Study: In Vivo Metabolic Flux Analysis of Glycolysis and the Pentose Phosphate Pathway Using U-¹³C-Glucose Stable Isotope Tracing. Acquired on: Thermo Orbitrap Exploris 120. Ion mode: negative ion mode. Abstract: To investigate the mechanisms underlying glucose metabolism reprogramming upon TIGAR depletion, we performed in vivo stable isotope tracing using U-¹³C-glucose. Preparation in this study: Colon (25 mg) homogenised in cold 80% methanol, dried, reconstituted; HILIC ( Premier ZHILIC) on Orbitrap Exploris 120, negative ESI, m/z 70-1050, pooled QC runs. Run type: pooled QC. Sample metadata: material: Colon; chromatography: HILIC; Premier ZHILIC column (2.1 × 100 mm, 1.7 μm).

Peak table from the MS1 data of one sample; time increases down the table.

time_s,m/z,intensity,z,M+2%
82,228.0512,1.6e5,-,-
82,201.0705,1.5e5,-,-
82,333.0938,1.3e5,-,-
82,322.9887,1.0e5,-,-
82,246.9757,1.0e5,-,-
82,201.0538,6.8e4,-,-
82,164.0579,5.2e4,-,-
82,243.3169,5.0e4,-,-
82,301.0203,4.8e4,-,-
82,261.1347,4.7e4,-,-
82,193.0229,4.6e4,-,-
82,362.9756,4.3e4,-,-
83,177.0339,3.9e5,1,-
83,182.0459,3.8e5,1,-
83,203.0868,3.1e5,-,-
83,196.0087,1.9e5,1,-
83,357.0552,1.7e5,-,-
83,164.0353,9.7e4,-,-
83,247.0750,5.2e4,-,-
83,183.9908,4.5e4,-,-
83,248.0789,4.0e4,-,-
83,161.0217,1.8e5,-,-
83,324.9869,7.4e4,-,-
83,157.0394,5.4e4,-,-
83,183.0411,4.9e4,-,-
83,159.0425,4.6e4,-,-
83,231.0688,4.3e4,-,-
83,212.9498,1.5e5,-,-
83,328.0788,5.7e4,-,-
83,201.1133,4.4e4,-,-
83,303.0837,4.4e4,-,-
83,212.0236,4.0e4,-,-
84,340.9928,2.7e5,1,-
84,160.0376,1.8e5,-,-
84,230.9599,1.1e5,-,-
84,155.0020,9.6e4,-,-
84,182.9391,6.9e4,-,-
84,306.9669,6.0e4,-,-
84,194.9503,4.7e4,-,-
85,227.9255,2.2e5,-,-
85,226.9278,8.1e4,-,-
85,229.9224,7.8e4,-,-
85,368.9842,5.4e4,-,-
85,228.9234,5.2e4,-,-
85,220.0086,4.0e4,-,-
85,232.9620,3.9e5,1,12
85,328.9838,3.3e5,1,18
85,236.9546,2.2e5,-,-
85,369.0378,1.6e5,-,-
85,233.0125,6.9e4,-,-
86,232.9994,1.4e5,-,-
86,364.9452,1.1e5,-,-
86,160.0377,1.1e5,-,-
86,161.0217,1.1e5,-,-
86,237.0802,8.4e4,-,-
86,348.9716,6.3e4,-,-
86,253.0718,6.1e4,-,-
86,208.9776,6.0e4,-,-
86,366.9408,4.8e4,-,-
86,192.0668,3.9e5,1,-
86,339.2001,2.9e5,1,4
86,229.1559,2.7e5,1,-
86,309.1744,1.5e5,1,-
86,365.9429,1.2e5,-,-
86,249.1497,1.1e5,1,-
86,236.1054,1.1e5,1,-
86,283.1917,9.7e4,-,-
86,182.0130,8.0e4,-,-
86,337.2054,7.3e4,-,-
86,272.8833,7.3e4,-,-
86,176.8954,6.5e4,-,-
86,349.9692,6.4e4,-,-
86,166.0545,6.2e4,-,-
86,192.9114,6.1e4,-,-
86,381.2315,5.8e4,1,-
86,188.0718,4.9e4,-,-
86,277.1449,4.8e4,-,-
86,213.0771,4.7e4,-,-
86,168.9134,4.4e4,-,-
86,257.1394,4.3e4,-,-
87,252.9671,3.1e5,1,14
87,325.1845,2.7e5,1,-
87,311.1689,1.9e5,1,-
87,206.9823,1.5e5,-,-
87,207.9801,1.1e5,-,-
87,353.2002,7.3e4,1,-
87,297.1532,5.3e4,-,-
87,185.0821,4.9e4,-,-
87,275.1307,4.2e4,-,-
87,157.0508,4.2e4,-,-
87,299.0253,4.1e4,-,-
87,171.0664,4.1e4,-,-
87,196.9944,1.6e5,-,-
87,151.0402,7.0e4,-,-
87,157.0133,6.9e4,-,-
87,217.0341,6.6e4,-,-
87,156.9446,6.4e4,-,-
87,178.9839,5.6e4,-,-
87,364.9166,4.1e4,-,-
87,349.2021,4.0e4,-,-
87,365.9143,3.9e4,-,-
87,247.1123,3.9e4,-,-
88,251.0788,3.2e5,1,-
88,172.9581,2.5e5,-,-
88,154.0511,1.3e5,1,-
88,232.9250,7.2e4,-,-
88,333.9731,7.0e4,-,-
88,262.0391,6.5e4,-,-
88,191.0735,6.0e4,-,-
88,155.9471,4.7e4,-,-
88,238.0490,4.3e5,1,37
88,172.0981,1.5e5,-,-
88,301.9976,1.0e5,-,-
88,173.9627,1.0e5,-,-
88,290.8947,7.8e4,-,-
88,318.0132,7.0e4,-,-
88,204.0337,1.8e5,1,-
88,288.8989,1.5e5,-,-
88,289.8968,1.5e5,-,-
88,319.0108,9.9e4,-,-
88,283.9871,8.2e4,-,-
88,313.9332,7.1e4,-,-
88,258.9897,5.1e4,-,-
88,216.9617,4.9e4,-,-
88,331.0786,4.3e4,-,-
89,271.9406,3.1e5,-,-
89,229.9300,2.4e5,-,-
89,236.9921,9.7e4,-,-
90,211.9194,3.2e5,-,-
90,232.8696,4.3e4,-,-
90,312.9355,4.1e4,-,-
91,209.0456,9.7e4,1,-
91,382.0138,4.1e4,-,-
91,195.9059,1.6e5,1,-
91,304.9792,1.0e5,1,-
91,211.9290,8.8e4,-,-
91,281.0547,6.0e4,-,-
91,167.9795,5.6e4,-,-
91,155.0463,5.3e4,-,-
91,170.8333,3.9e4,-,-
92,296.1001,9.2e4,-,-
92,238.9128,5.4e4,-,-
92,226.9965,1.7e5,1,35
92,248.0099,8.7e4,-,-
92,233.8674,8.2e4,-,-
92,220.0650,5.6e4,-,-
92,296.0082,4.3e4,-,-
93,290.9450,1.4e5,-,-
93,247.0123,4.9e4,-,-
93,190.8592,6.1e4,-,-
93,192.8563,4.7e4,-,-
94,237.9503,9.1e4,-,-
94,219.9775,7.7e4,-,-
94,204.0001,5.5e4,-,-
94,162.9138,4.8e4,-,-
94,217.8782,4.1e5,-,-
94,240.9250,2.9e5,-,-
94,173.8824,2.6e5,-,-
94,216.8804,2.0e5,-,-
94,219.8753,1.4e5,-,-
94,206.9746,1.2e5,-,-
94,218.8766,1.1e5,-,-
94,222.9522,9.6e4,-,-
94,239.9456,4.4e4,-,-
94,224.8712,4.3e4,-,-
94,227.0738,3.9e4,-,-
95,235.8440,1.9e5,-,-
95,237.8393,8.4e4,-,-
95,376.8715,6.3e4,-,-
95,280.8668,5.8e4,-,-
95,375.8740,5.5e4,-,-
95,373.8976,4.3e4,-,-
95,151.9136,4.3e4,-,-
95,170.8875,4.1e4,-,-
95,203.0869,3.1e5,-,-
95,241.9228,2.7e5,-,-
95,161.0218,1.6e5,-,-
95,160.0377,1.5e5,-,-
95,195.9299,1.4e5,-,-
95,201.0709,1.2e5,-,-
95,242.9205,1.1e5,-,-
95,236.8419,9.9e4,-,-
95,250.9760,6.4e4,-,-
95,266.9153,6.1e4,-,-
95,267.9131,5.5e4,-,-
95,159.0425,4.8e4,-,-
95,231.0689,4.2e4,-,-
95,203.0742,4.1e4,-,-
96,238.9483,9.4e4,-,-
96,334.9780,2.6e5,-,-
96,335.9754,1.9e5,-,-
96,336.9730,1.1e5,-,-
96,292.9224,1.0e5,-,-
96,291.9246,5.3e4,-,-
97,236.0047,3.1e5,1,-
97,308.9566,4.5e4,-,-
98,167.9795,6.7e4,-,-
98,365.9934,4.2e4,-,-
98,330.0266,2.0e5,-,-
98,153.0670,1.3e5,1,-
98,190.0357,1.3e5,1,-
98,329.0290,1.1e5,-,-
98,194.0129,7.5e4,-,-
98,281.9379,7.3e4,-,-
98,158.0823,6.5e4,-,-
98,235.0703,4.7e4,-,-
98,384.0007,4.5e4,-,-
98,381.2292,4.4e4,1,-
98,228.9289,4.3e4,-,-
98,283.9349,4.2e4,-,-
98,331.0235,4.2e4,-,-
98,288.9501,1.8e5,-,-
98,272.9343,1.6e5,1,-
98,208.9859,1.5e5,1,31
98,191.0197,1.2e5,1,-
98,226.0125,1.1e5,1,29
98,200.9498,1.1e5,-,-
98,347.0256,8.9e4,1,-
98,175.0248,5.0e4,-,-
98,270.9465,4.7e4,1,-
99,289.9477,2.4e5,-,-
99,305.0127,5.7e4,-,-
99,272.9436,5.8e4,-,-
99,265.9033,4.6e4,-,-
99,254.9997,4.1e4,-,-
101,252.1103,4.8e4,-,-
101,288.9294,3.2e5,1,-
101,198.9341,2.4e5,-,-
101,190.0544,2.1e5,1,6
101,216.9446,2.1e5,-,-
101,233.9581,1.7e5,-,-
101,232.9602,8.7e4,-,-
101,231.9424,7.2e4,-,-
101,199.0099,4.6e4,-,-
101,189.0040,4.1e4,-,-
102,234.9559,3.9e4,-,-
102,178.0510,7.7e4,-,-
103,188.0929,6.1e4,-,-
104,325.0057,5.8e4,-,-
104,156.9445,5.2e4,-,-
104,289.8967,1.1e5,-,-
104,236.9919,8.5e4,-,-
104,300.1817,4.5e4,1,-
104,177.9681,4.3e4,-,-
105,154.9474,1.7e5,-,-
105,211.9290,1.1e5,-,-
105,290.8946,5.5e4,-,-
105,304.9790,5.0e4,-,-
105,271.9405,2.8e5,-,-
105,211.9194,2.8e5,-,-
105,288.8989,9.9e4,-,-
105,392.1197,7.7e4,1,-
105,317.9766,4.5e4,-,-
106,229.9301,2.0e5,-,-
106,172.9580,1.0e5,-,-
106,313.9332,6.1e4,-,-
106,392.9645,4.0e4,-,-
106,190.9860,1.7e5,-,-
106,370.9227,1.1e5,-,-
106,196.9944,6.2e4,-,-
106,234.0985,5.7e4,-,-
107,263.0231,2.0e5,1,-
107,393.9627,1.0e5,1,-
107,195.9058,8.7e4,-,-
107,217.9605,7.9e4,-,-
107,369.9251,7.1e4,-,-
107,192.9814,7.1e4,-,-
107,176.9603,5.9e4,-,-
107,376.9873,4.2e4,-,-
107,218.9583,1.8e5,1,4
107,174.9685,4.7e4,-,-
107,388.8787,4.2e4,-,-
108,176.0136,1.2e5,-,-
108,215.1402,8.0e4,-,-
108,176.0387,2.0e5,1,-
108,264.0051,4.2e4,-,-
109,279.9568,2.5e5,-,-
109,278.9591,2.2e5,-,-
109,280.9541,1.0e5,-,-
109,247.9958,9.7e4,-,-
109,291.8889,9.5e4,-,-
109,255.9125,7.2e4,-,-
109,321.0075,6.3e4,-,-
109,293.8862,6.2e4,-,-
109,305.0304,4.9e4,-,-
110,349.0257,2.9e5,1,8
110,244.9329,1.1e5,-,-
110,364.9995,9.1e4,-,-
110,161.0028,6.1e4,-,-
110,164.0175,8.0e4,-,-
111,315.0516,2.7e5,1,-
111,337.0338,2.0e5,1,-
111,353.0072,8.3e4,-,-
111,164.0150,6.9e4,-,-
111,185.0004,4.8e4,-,-
111,277.0200,1.5e5,1,-
111,295.0304,1.4e5,1,-
111,232.9407,8.7e4,-,-
111,207.9788,5.7e4,-,-
111,226.0833,5.0e4,-,-
112,326.9880,3.0e5,-,-
112,267.9646,2.3e5,-,-
112,248.9569,2.2e5,1,-
112,341.0152,2.1e5,1,10
112,252.9487,1.2e5,-,-
112,395.9535,1.0e5,1,28
112,188.9820,8.9e4,-,-
112,293.0377,7.1e4,-,-
112,385.0498,5.0e4,-,-
112,206.9613,4.7e4,-,-
112,358.9789,4.3e4,-,-
112,284.9777,4.2e4,-,-
112,266.9669,1.2e5,-,-
112,309.0153,1.1e5,-,-
112,328.9821,1.1e5,-,-
112,285.9752,9.9e4,-,-
112,150.0182,5.8e4,-,-
112,243.9201,5.3e4,-,-
112,268.9613,4.9e4,-,-
113,349.9676,8.7e4,-,-
113,193.0717,1.9e5,1,-
113,253.0929,6.5e4,-,-
113,303.9413,5.2e4,-,-
113,249.0074,4.1e5,1,5
114,271.9404,1.5e5,-,-
114,229.9300,1.2e5,-,-
114,289.8966,5.6e4,-,-
114,359.0146,5.4e4,-,-
114,288.8986,4.7e4,-,-
114,392.9644,4.0e4,-,-
114,233.8672,3.9e4,-,-
114,186.1135,1.9e5,1,-
114,175.9525,1.5e5,-,-
114,339.1998,1.2e5,-,-
114,325.1842,9.1e4,-,-
114,211.9291,8.3e4,-,-
114,311.1686,6.6e4,1,-
114,291.8932,6.5e4,-,-
114,174.9547,6.4e4,-,-
114,292.8908,5.0e4,-,-
114,352.9120,4.5e4,-,-
114,158.0822,4.5e4,-,-
114,317.9644,4.1e4,-,-
114,337.2054,4.0e4,-,-
114,290.8949,3.9e4,-,-
115,262.9864,1.4e5,1,-
115,233.9944,6.7e4,-,-
115,288.9828,4.6e4,-,-
115,257.1758,5.7e4,-,-
115,245.9837,5.1e4,-,-
116,202.9496,2.1e5,1,44
116,168.9991,9.2e4,-,-
116,257.0892,9.0e4,-,-
116,263.9683,8.8e4,-,-
116,197.0067,7.2e4,-,-
116,293.0654,4.8e4,-,-
116,377.0712,4.0e5,1,-
116,203.9474,3.4e5,1,-
116,384.0118,2.8e5,-,-
116,210.0442,1.4e5,1,-
116,158.9597,1.0e5,-,-
116,190.0357,9.8e4,-,-
116,229.0204,5.1e4,-,-
116,160.9552,4.8e4,-,-
116,232.9399,4.2e4,-,-
116,290.9661,4.2e4,-,-
117,231.9422,3.6e5,1,-
117,261.0255,1.8e5,-,-
117,393.0454,1.6e5,-,-
117,230.9443,1.4e5,-,-
117,279.0357,1.3e5,-,-
117,159.9576,1.1e5,-,-
117,318.9600,5.3e4,-,-
117,257.0157,4.5e4,-,-
117,285.0105,3.9e4,-,-
117,319.9584,2.1e5,-,-
117,237.0914,1.6e5,-,-
117,201.0711,9.4e4,-,-
117,179.9030,6.0e4,-,-
117,278.0523,4.8e4,-,-
117,271.0860,4.8e4,-,-
117,365.0043,4.6e4,-,-
118,202.0788,3.1e5,1,-
118,203.0868,2.0e5,-,-
118,261.0439,1.4e5,1,-
118,291.9635,9.0e4,-,-
118,355.0898,5.4e4,-,-
118,385.0136,4.9e4,-,-
118,170.9969,4.8e4,-,-
118,330.0689,3.3e5,1,-
118,303.0504,1.4e5,-,-
118,243.0182,9.0e4,-,-
118,272.0898,3.9e4,-,-
119,191.0196,2.0e5,1,-
119,305.0474,4.0e4,-,-
119,349.0764,2.9e5,-,-
119,365.0501,1.2e5,-,-
119,352.0509,9.0e4,-,-
119,208.0284,7.0e4,-,-
119,255.0480,6.2e4,-,-
